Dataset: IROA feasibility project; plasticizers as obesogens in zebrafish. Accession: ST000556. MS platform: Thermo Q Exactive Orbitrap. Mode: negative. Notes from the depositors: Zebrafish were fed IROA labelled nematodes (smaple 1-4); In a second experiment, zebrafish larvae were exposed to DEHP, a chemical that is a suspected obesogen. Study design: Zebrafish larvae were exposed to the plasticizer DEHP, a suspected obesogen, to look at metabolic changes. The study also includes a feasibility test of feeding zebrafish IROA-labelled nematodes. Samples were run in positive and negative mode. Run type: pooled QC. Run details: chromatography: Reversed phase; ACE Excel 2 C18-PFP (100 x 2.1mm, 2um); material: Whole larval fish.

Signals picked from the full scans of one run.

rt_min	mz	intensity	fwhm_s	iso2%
1.83	88.901	5.5e4	2	-
1.83	197.327	1.4e5	1	-
1.83	407.006	5.7e4	2	-
1.83	134.036	1.3e5	1	-
1.83	412.052	1.1e5	5	-
1.84	827.029	4.4e4	3	-
1.84	88.011	1.4e5	1	-
1.84	192.298	7.0e4	1	-
1.85	176.935	1.3e5	2	-
1.85	89.042	1.2e5	2	-
1.85	396.056	7.1e4	2	-
1.86	101.024	5.7e4	5	-
1.86	130.023	1.3e5	4	-
1.87	89.075	1.4e5	3	-
1.87	196.749	1.0e5	1	-
1.87	407.005	8.1e4	2	-
1.88	625.056	1.4e5	3	-
1.88	620.040	1.1e5	4	-
1.88	88.901	4.9e4	1	-
1.88	827.029	4.3e4	2	-
1.88	433.031	4.2e4	3	-
1.89	218.016	7.3e4	4	-
1.89	421.998	5.7e4	1	-
1.89	252.948	5.4e4	2	-
1.89	417.070	2.6e4	1	-
1.90	510.989	7.9e4	3	-
1.90	290.946	4.5e4	5	-
1.90	170.961	2.7e4	2	-
1.90	309.017	1.2e5	3	-
1.90	334.935	5.6e4	1	-
1.90	219.022	4.4e4	3	-
1.90	448.995	2.4e4	2	-
1.91	882.926	6.4e4	8	-
1.91	442.976	7.8e4	2	-
1.91	330.993	6.0e4	2	-
1.91	517.007	4.8e4	2	-
1.91	232.988	3.3e4	1	-
1.91	294.992	7.3e4	4	-
1.91	248.979	4.8e4	3	-
1.91	324.932	4.7e4	2	-
